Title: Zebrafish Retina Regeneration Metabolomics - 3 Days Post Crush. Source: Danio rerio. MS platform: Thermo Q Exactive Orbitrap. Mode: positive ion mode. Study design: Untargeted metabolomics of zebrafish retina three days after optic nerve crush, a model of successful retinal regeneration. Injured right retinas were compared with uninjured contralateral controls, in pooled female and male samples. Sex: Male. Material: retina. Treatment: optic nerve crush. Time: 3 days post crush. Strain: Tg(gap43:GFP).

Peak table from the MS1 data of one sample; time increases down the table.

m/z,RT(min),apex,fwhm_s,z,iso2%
229.155,5.93,1.1e6,13,1,-
278.125,5.93,9.4e5,5,1,-
130.086,5.93,6.1e5,8,-,-
157.097,5.93,5.6e5,9,-,-
217.068,5.93,3.0e5,6,-,-
253.180,5.93,1.8e5,15,-,-
305.268,5.93,1.4e5,15,-,-
200.068,5.93,1.3e5,5,-,-
135.003,5.94,1.1e6,13,-,-
176.128,5.94,9.7e5,8,1,-
244.140,5.94,3.0e5,5,-,-
89.108,5.94,2.1e5,16,-,-
270.131,5.94,2.0e5,5,-,-
154.097,5.96,8.8e5,7,1,-
165.991,5.96,6.0e5,9,-,-
247.140,5.96,1.3e5,5,-,-
87.092,5.96,1.3e5,19,-,-
367.150,5.98,9.0e5,5,1,-
227.114,5.98,8.8e5,5,-,-
389.132,5.98,6.1e5,5,1,-
122.027,5.98,3.5e5,12,-,-
411.114,5.98,2.4e5,5,-,-
171.074,5.98,2.1e5,6,-,-
230.096,5.98,2.0e5,4,-,-
252.078,5.98,1.7e5,5,-,-
265.112,6.00,2.0e6,18,1,5
122.071,6.00,6.7e5,18,1,-
260.160,6.00,4.7e5,5,-,-
196.097,6.00,3.8e5,6,-,-
282.142,6.00,2.7e5,4,-,-
128.071,6.00,2.5e5,5,-,-
261.144,6.01,8.9e5,5,1,-
175.108,6.01,6.2e5,5,-,-
247.129,6.01,4.4e5,8,-,-
283.126,6.01,3.6e5,6,-,-
197.090,6.01,2.6e5,5,-,-
219.072,6.01,1.6e5,4,-,-
269.110,6.01,1.6e5,3,-,-
305.108,6.01,1.5e5,4,-,-
348.030,6.01,1.4e5,4,-,-
144.048,6.03,2.4e5,20,-,-
272.062,6.05,1.7e6,5,1,-
266.054,6.05,5.2e5,5,-,-
303.155,6.05,3.3e5,5,-,-
340.049,6.05,2.7e5,4,-,-
249.034,6.05,2.7e5,13,-,-
112.076,6.05,1.7e5,5,-,-
152.068,6.05,1.7e5,5,-,-
182.092,6.05,1.5e5,4,-,-
288.036,6.05,1.4e5,5,-,-
263.074,6.06,1.9e6,5,1,-
335.095,6.06,1.5e6,4,1,-
139.100,6.06,4.4e5,12,-,-
351.069,6.06,2.9e5,5,-,-
229.095,6.06,2.8e5,5,-,-
110.072,6.06,2.6e5,8,-,-
125.986,6.06,2.3e5,15,-,-
239.128,6.06,2.0e5,16,-,-
279.048,6.06,1.7e5,5,-,-
149.978,6.06,1.5e5,15,-,-
108.081,6.06,1.5e5,16,-,-
167.079,6.08,1.6e6,6,1,-
259.129,6.08,5.4e5,5,-,-
187.051,6.08,5.2e5,5,-,-
146.980,6.08,4.0e5,25,-,-
166.086,6.08,2.5e5,12,-,-
269.116,6.08,2.5e5,4,-,-
221.095,6.10,1.0e6,5,1,6
144.982,6.10,9.1e5,18,-,-
130.159,6.10,7.3e5,26,-,-
226.119,6.10,6.7e5,6,-,-
145.097,6.10,5.1e5,7,-,-
260.160,6.10,4.4e5,5,-,-
304.144,6.10,3.9e5,5,-,-
106.087,6.10,1.7e5,15,-,-
267.165,6.10,1.7e5,5,-,-
263.098,6.10,1.3e5,4,-,-
251.047,6.10,1.2e5,15,-,-
110.027,6.12,1.6e6,5,-,-
241.116,6.12,1.2e6,5,1,-
153.991,6.12,1.1e6,4,-,-
156.077,6.12,8.7e5,7,-,-
219.134,6.12,8.2e5,5,-,-
215.114,6.12,7.7e5,4,-,-
176.103,6.12,7.5e5,14,-,-
227.100,6.12,5.8e5,4,-,-
282.142,6.12,5.0e5,4,-,-
205.118,6.12,3.7e5,5,-,-
138.105,6.12,3.5e5,5,-,-
203.139,6.12,3.5e5,5,-,-
142.948,6.12,3.3e5,14,-,-
220.118,6.12,3.2e5,5,-,-
246.145,6.12,3.1e5,4,-,-
181.139,6.12,2.1e5,5,-,-
342.156,6.12,1.9e5,7,-,-
297.148,6.12,1.9e5,4,-,-
245.150,6.12,1.7e5,4,-,-
138.058,6.12,1.3e5,13,-,-
204.111,6.12,1.2e5,6,-,-
121.966,6.12,1.2e5,14,-,-
